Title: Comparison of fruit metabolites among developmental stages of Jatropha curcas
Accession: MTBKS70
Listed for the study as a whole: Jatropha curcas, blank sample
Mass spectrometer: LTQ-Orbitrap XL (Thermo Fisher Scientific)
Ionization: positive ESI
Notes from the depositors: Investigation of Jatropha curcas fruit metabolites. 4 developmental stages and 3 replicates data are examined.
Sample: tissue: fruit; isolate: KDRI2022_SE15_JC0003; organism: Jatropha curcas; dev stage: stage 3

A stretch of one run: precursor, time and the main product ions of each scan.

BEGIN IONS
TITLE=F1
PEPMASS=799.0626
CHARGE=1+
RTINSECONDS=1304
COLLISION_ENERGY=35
272.9523 5
274.0540 5
275.1168 6
319.0638 14
320.1174 8
337.0302 100
338.0907 60
462.9908 5
464.0602 6
782.0863 20
END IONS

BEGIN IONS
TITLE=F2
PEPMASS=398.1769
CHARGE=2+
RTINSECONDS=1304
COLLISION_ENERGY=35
182.0894 2
346.8615 5
369.6267 28
370.3848 14
375.3633 100
376.3096 5
378.1343 3
384.3449 18
389.3183 4
614.2571 8
END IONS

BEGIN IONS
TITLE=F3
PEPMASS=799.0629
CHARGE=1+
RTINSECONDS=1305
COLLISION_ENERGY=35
245.0711 3
273.0540 6
275.1364 5
319.0839 12
337.0439 100
338.0208 10
444.9627 3
462.9999 6
780.9467 12
782.0478 3
END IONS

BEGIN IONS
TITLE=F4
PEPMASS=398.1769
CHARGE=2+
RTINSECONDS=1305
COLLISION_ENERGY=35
219.1398 3
346.9287 6
369.6550 28
370.3428 16
375.3848 100
376.3837 8
378.1966 4
384.3226 18
389.1320 5
614.1787 7
END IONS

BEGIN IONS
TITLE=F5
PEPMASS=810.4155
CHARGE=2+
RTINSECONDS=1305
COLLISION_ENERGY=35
666.0464 30
680.0280 90
736.3682 100
737.0102 81
788.0828 26
801.7581 62
802.4465 20
1164.4600 39
1165.4564 23
1221.4639 17
END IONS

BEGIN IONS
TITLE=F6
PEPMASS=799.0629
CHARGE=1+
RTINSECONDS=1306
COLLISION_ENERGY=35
245.0439 5
272.9850 5
275.0978 6
301.0801 4
319.0051 10
337.0604 100
338.0597 11
445.0872 3
462.9938 6
780.9517 11
END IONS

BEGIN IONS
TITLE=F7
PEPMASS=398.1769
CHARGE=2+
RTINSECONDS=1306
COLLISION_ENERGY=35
219.0258 3
346.9367 5
369.6813 25
370.4180 12
375.3749 100
376.3034 4
378.1715 3
384.3720 19
389.3153 5
614.1471 6
END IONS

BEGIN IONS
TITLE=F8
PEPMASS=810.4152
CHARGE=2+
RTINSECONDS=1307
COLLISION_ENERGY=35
666.0649 22
679.8635 47
680.5709 40
722.5666 21
736.3575 100
737.0955 87
787.8491 14
801.7520 19
1164.4438 31
1165.4885 17
END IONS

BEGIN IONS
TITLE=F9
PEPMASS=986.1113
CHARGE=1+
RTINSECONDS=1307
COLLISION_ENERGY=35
336.9966 9
781.0398 5
799.0280 100
END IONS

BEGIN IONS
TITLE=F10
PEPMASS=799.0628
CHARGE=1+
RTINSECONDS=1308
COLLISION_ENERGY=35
235.0963 4
273.0224 6
275.0944 6
301.0004 4
318.9765 11
337.0078 100
338.0631 12
463.0112 5
780.9289 13
781.9512 4
END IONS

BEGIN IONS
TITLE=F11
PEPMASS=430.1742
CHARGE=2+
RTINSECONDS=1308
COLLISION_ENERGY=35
249.0580 32
373.1350 15
407.2041 100
407.8621 64
412.2155 28
416.3374 42
421.3445 98
565.1537 10
772.1900 63
773.2051 30
END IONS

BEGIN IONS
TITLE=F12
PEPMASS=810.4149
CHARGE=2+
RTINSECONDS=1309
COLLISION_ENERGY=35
666.0295 11
679.7930 29
680.5224 28
722.5897 12
736.5737 100
737.5229 19
787.8187 10
801.7874 12
1164.5283 18
1165.5073 10
END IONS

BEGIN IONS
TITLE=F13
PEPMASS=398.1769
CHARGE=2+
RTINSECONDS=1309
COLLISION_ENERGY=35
232.1700 17
259.1081 34
369.5828 35
375.2329 100
384.1739 92
536.0441 22
537.1670 82
682.2429 59
710.1491 100
711.2266 23
END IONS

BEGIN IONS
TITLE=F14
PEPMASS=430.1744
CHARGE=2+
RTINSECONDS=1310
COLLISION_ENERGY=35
249.1140 15
339.7901 9
373.0844 7
407.4001 100
408.2496 7
412.2479 16
416.3597 26
421.3320 56
772.1761 47
773.2133 18
END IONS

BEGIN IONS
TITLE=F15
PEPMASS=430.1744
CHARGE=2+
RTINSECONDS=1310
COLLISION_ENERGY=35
249.0583 17
339.8601 9
373.1187 10
407.3687 100
408.3652 15
412.2527 20
416.3922 30
421.3604 69
772.2007 46
773.2185 21
END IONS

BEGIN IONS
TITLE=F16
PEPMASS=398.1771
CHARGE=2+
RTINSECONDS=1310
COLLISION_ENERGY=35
259.2244 36
375.4032 57
384.1118 92
384.8753 41
537.2187 89
538.2545 23
682.2110 73
683.2936 26
710.1812 100
711.1523 45
END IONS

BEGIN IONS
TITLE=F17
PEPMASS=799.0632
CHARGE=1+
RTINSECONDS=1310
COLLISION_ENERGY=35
273.0588 6
275.0480 5
301.0014 4
319.0208 10
337.0207 100
338.0174 12
445.1218 4
463.0561 6
780.9413 11
782.0579 4
END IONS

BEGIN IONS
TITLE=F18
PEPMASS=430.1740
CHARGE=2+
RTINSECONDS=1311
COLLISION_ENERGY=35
249.0549 18
339.8275 10
407.3650 100
408.2993 10
412.2147 22
416.3839 32
421.1744 51
421.8121 29
772.1246 47
773.2172 19
END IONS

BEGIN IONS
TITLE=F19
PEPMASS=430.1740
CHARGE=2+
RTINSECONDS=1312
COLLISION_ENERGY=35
249.0817 18
373.0775 10
407.4473 100
408.3562 11
412.2611 18
416.3143 31
421.2140 43
421.8567 23
772.1828 43
773.1864 20
END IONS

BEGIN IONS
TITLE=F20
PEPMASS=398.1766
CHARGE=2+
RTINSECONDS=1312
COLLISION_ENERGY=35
259.0856 35
375.3549 31
384.3454 96
536.6074 30
537.3228 64
538.2341 21
682.2239 61
683.2447 25
710.1841 100
711.2738 39
END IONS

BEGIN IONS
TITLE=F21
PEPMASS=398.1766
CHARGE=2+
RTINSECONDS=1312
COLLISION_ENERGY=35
259.1221 31
375.4565 31
384.2577 71
384.9809 39
536.0701 20
537.1598 72
538.1835 25
682.2406 67
710.1730 100
711.1790 36
END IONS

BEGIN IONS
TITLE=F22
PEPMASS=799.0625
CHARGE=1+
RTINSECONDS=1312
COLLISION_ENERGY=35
245.0803 4
273.1180 5
275.0553 6
301.1379 4
319.0691 11
337.0367 100
444.9667 4
463.1143 6
762.8286 3
781.1057 12
END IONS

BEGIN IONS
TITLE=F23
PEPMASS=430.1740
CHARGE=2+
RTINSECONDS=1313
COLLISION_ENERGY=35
249.0996 29
398.3857 15
407.2252 100
407.8701 76
412.2741 30
416.3732 46
421.1911 68
421.9045 22
772.0931 67
773.2099 33
END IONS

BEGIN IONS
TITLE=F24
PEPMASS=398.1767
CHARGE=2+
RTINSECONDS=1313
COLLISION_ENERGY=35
231.9984 23
259.1882 31
375.3570 44
384.1919 55
384.8663 34
537.2021 72
538.1603 22
682.2062 57
710.1904 100
711.2111 35
END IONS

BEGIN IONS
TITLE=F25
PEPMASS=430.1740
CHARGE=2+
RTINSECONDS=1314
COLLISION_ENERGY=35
249.1190 19
373.1546 8
407.3823 100
408.2966 8
412.2174 21
416.1684 22
416.8283 12
421.3200 62
772.1164 43
773.2299 19
END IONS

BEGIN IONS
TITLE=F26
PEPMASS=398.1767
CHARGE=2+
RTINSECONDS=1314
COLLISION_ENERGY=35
231.9891 18
259.1429 34
375.4003 41
384.3279 98
536.0092 18
537.1295 68
682.1595 59
683.2943 23
710.2025 100
711.2034 39
END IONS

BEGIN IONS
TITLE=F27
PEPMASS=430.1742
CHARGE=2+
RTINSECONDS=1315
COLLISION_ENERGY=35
249.0403 28
373.2655 13
407.1571 100
407.8772 53
412.2193 28
416.3265 44
421.1486 60
421.9094 33
772.1412 59
773.1379 28
END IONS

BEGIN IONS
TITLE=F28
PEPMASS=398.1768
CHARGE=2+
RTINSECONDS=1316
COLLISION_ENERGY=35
259.1953 35
369.4509 24
375.0087 43
375.8591 22
384.4757 100
537.2259 71
682.2496 52
683.2065 25
710.2234 88
711.2188 35
END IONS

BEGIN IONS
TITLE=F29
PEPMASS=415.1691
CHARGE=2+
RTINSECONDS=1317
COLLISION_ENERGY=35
219.0921 11
343.1828 9
363.6742 7
386.8316 91
387.7446 6
392.3205 100
393.2718 8
401.1521 11
406.2612 9
430.1494 12
END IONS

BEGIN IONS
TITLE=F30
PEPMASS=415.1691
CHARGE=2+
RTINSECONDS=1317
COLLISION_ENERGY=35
219.0836 10
343.2906 8
363.9005 10
386.8342 80
387.8323 11
392.3460 100
393.2760 9
401.3969 14
406.1360 8
430.2015 12
END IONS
